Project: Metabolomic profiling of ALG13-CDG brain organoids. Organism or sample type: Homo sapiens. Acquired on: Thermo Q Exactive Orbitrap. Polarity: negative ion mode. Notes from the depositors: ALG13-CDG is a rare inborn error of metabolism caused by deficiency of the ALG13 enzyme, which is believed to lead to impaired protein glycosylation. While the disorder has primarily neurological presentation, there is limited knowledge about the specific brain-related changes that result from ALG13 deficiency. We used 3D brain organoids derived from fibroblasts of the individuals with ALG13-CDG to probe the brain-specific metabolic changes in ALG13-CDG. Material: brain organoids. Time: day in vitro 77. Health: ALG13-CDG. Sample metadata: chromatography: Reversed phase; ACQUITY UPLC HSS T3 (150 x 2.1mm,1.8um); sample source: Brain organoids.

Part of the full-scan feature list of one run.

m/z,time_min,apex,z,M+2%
171.103,21.89,5.6e6,1,-
294.132,21.91,1.0e6,-,-
240.070,21.91,8.1e5,-,-
130.944,21.92,1.6e7,-,-
116.929,21.92,1.2e7,-,-
128.108,21.92,3.7e6,1,-
200.129,21.92,2.8e6,-,-
168.103,21.92,7.1e5,-,-
156.103,21.93,1.5e7,-,-
114.093,21.95,1.0e6,-,-
352.158,21.97,9.5e5,-,-
198.114,21.98,2.1e6,-,-
192.140,21.98,8.5e5,-,-
223.020,21.99,2.0e6,-,-
441.297,22.01,2.3e6,-,-
388.270,22.01,8.0e5,1,-
316.176,22.01,7.2e5,-,-
274.166,22.02,3.0e6,1,-
264.137,22.02,1.2e6,1,33
317.208,22.04,9.5e5,-,-
130.944,22.08,1.5e7,-,-
209.118,22.08,6.8e5,-,-
147.030,22.08,5.9e5,-,-
342.228,22.10,2.0e6,1,-
282.207,22.12,8.1e5,1,-
223.145,22.12,1.4e6,-,-
141.092,22.15,6.5e6,-,-
240.124,22.18,3.0e6,-,-
325.249,22.19,1.2e6,-,-
232.155,22.20,9.0e5,-,-
100.077,22.21,6.9e5,-,-
258.171,22.24,1.0e6,1,-
199.098,22.24,7.1e5,-,-
272.187,22.25,1.5e7,1,-
212.166,22.25,3.3e6,1,-
174.114,22.25,2.9e6,1,-
256.155,22.25,1.2e6,-,-
287.242,22.25,9.0e5,-,-
147.030,22.25,5.5e5,-,-
256.065,22.26,7.4e5,-,-
154.124,22.26,6.2e5,-,-
286.238,22.30,5.5e6,-,-
196.062,22.30,5.9e5,-,-
141.092,22.31,7.2e6,-,-
185.082,22.31,1.9e6,1,-
268.119,22.31,1.7e6,1,-
201.113,22.31,1.3e6,1,-
314.233,22.31,7.2e5,1,-
116.929,22.32,1.0e7,-,-
513.428,22.33,8.3e5,1,-
529.423,22.33,5.8e5,-,-
154.088,22.35,4.3e6,1,-
142.087,22.35,2.4e6,-,-
227.177,22.37,2.0e6,1,-
147.030,22.37,6.0e5,-,-
353.280,22.39,6.9e5,1,-
307.112,22.40,4.7e6,-,-
168.990,22.40,2.0e6,-,-
212.979,22.42,8.8e5,-,-
510.330,22.42,5.7e5,-,-
201.125,22.44,1.4e6,-,-
231.171,22.44,1.0e6,-,-
308.115,22.44,7.6e5,-,-
130.944,22.45,1.5e7,-,-
212.075,22.47,1.8e7,-,-
125.061,22.51,3.2e6,-,-
130.944,22.52,1.5e7,-,-
218.140,22.53,7.1e6,-,-
116.929,22.56,1.1e7,-,-
237.161,22.57,1.1e6,1,-
254.086,22.57,9.1e5,-,-
130.944,22.59,1.5e7,-,-
314.270,22.59,1.1e6,1,-
182.082,22.61,6.1e5,-,-
130.944,22.64,1.5e7,-,-
213.125,22.64,7.0e5,-,-
274.202,22.66,2.3e6,1,-
256.119,22.67,9.5e5,1,-
209.166,22.70,1.6e7,1,-
242.176,22.72,5.8e5,-,-
141.092,22.73,8.9e6,-,-
270.244,22.74,7.9e6,1,-
409.107,22.74,2.2e6,1,5
185.130,22.74,1.9e6,-,-
228.160,22.75,1.1e7,1,-
131.035,22.75,1.8e6,-,-
209.130,22.76,5.5e5,-,-
260.150,22.77,8.0e6,1,-
224.166,22.78,8.1e5,-,-
302.197,22.78,5.9e5,-,-
285.226,22.80,1.3e6,-,-
284.187,22.81,3.4e6,1,-
130.944,22.83,1.4e7,-,-
284.223,22.83,7.5e6,-,-
171.103,22.83,2.9e6,1,-
141.092,22.84,1.3e7,-,-
183.103,22.84,2.8e6,1,-
164.108,22.88,8.9e5,-,-
214.145,22.90,1.1e7,1,-
242.140,22.90,6.8e6,1,-
302.161,22.90,1.4e6,1,-
258.135,22.91,2.3e6,1,-
278.116,22.91,1.3e6,1,32
113.061,22.92,1.1e6,-,-
210.077,22.93,1.7e6,1,-
356.207,22.93,1.4e6,-,-
153.056,22.93,1.1e6,-,-
219.143,22.93,8.2e5,-,-
330.155,22.93,5.7e5,-,-
308.115,22.95,2.1e6,-,-
285.255,22.95,6.0e5,-,-
130.944,22.96,1.5e7,-,-
73.030,22.97,2.2e6,-,-
343.259,22.98,1.8e6,1,-
373.084,22.99,9.9e5,1,-
451.028,22.99,9.1e5,1,-
230.176,22.99,5.5e5,-,-
116.929,23.00,9.7e6,-,-
351.101,23.00,4.7e6,1,6
229.135,23.00,1.8e6,-,-
703.211,23.00,9.8e5,1,-
222.114,23.00,6.0e5,-,-
145.014,23.01,1.1e6,-,-
156.140,23.01,8.1e5,-,-
270.135,23.02,2.4e6,-,-
287.197,23.02,7.5e5,-,-
170.119,23.04,3.7e6,1,-
427.318,23.04,7.6e5,-,-
73.030,23.05,1.1e7,-,-
454.111,23.06,1.4e6,-,-
365.117,23.06,9.1e5,-,-
422.302,23.06,6.2e5,-,-
295.135,23.06,5.6e5,-,-
455.276,23.07,3.0e6,1,-
447.248,23.07,6.8e5,1,-
156.103,23.09,1.3e7,1,-
73.030,23.09,1.2e7,1,-
425.266,23.09,8.7e6,1,3
294.132,23.09,4.1e6,-,-
552.439,23.09,4.0e6,1,7
422.203,23.09,2.2e6,1,-
511.340,23.09,1.9e6,1,-
441.297,23.09,1.7e6,-,-
385.307,23.09,1.1e6,1,-
375.278,23.09,1.0e6,-,-
371.255,23.09,9.0e5,1,-
147.030,23.09,7.5e5,-,-
168.140,23.09,6.8e5,-,-
399.323,23.10,1.2e7,1,-
116.929,23.10,1.0e7,-,-
339.301,23.11,2.4e6,-,-
289.101,23.13,2.3e6,1,-
433.017,23.13,1.8e6,1,-
173.118,23.13,7.5e5,-,-
415.094,23.13,6.6e5,-,-
192.049,23.14,1.1e7,1,4
667.191,23.14,1.7e6,1,-
546.229,23.14,1.1e6,1,-
285.182,23.14,6.8e5,-,-
128.080,23.15,6.7e5,-,-
340.304,23.15,5.4e5,-,-
127.077,23.18,8.1e6,-,-
128.108,23.19,7.8e6,-,-
353.280,23.22,9.7e6,1,3
238.145,23.23,3.2e6,1,-
226.138,23.23,2.8e6,-,-
201.113,23.23,2.6e6,-,-
298.166,23.23,1.8e6,1,-
209.106,23.23,8.9e5,-,-
499.303,23.23,5.7e5,-,-
686.210,23.23,5.6e5,1,-
439.282,23.24,5.1e6,1,-
566.455,23.25,2.2e6,1,-
560.245,23.25,7.2e5,1,-
461.263,23.25,5.7e5,-,-
469.293,23.26,1.6e6,1,-
580.434,23.26,1.0e6,1,-
423.123,23.26,6.7e5,-,-
486.101,23.26,6.3e5,-,-
513.319,23.26,5.6e5,-,-
227.142,23.27,2.4e6,1,19
322.132,23.27,1.3e6,-,-
439.318,23.27,9.3e5,1,-
354.064,23.27,9.2e5,-,-
386.254,23.27,7.3e5,-,-
464.106,23.27,7.1e5,-,-
465.298,23.27,6.7e5,-,-
262.121,23.27,6.5e5,-,-
244.119,23.27,5.8e5,-,-
388.270,23.27,5.7e5,-,-
456.316,23.27,5.7e5,-,-
116.929,23.28,1.2e7,-,-
308.148,23.28,8.0e6,1,-
436.219,23.28,4.0e6,1,-
475.279,23.28,1.9e6,1,-
497.324,23.28,5.6e5,-,-
130.944,23.29,1.8e7,1,-
385.270,23.29,2.5e6,-,-
192.140,23.29,8.4e5,-,-
390.151,23.29,6.6e5,-,-
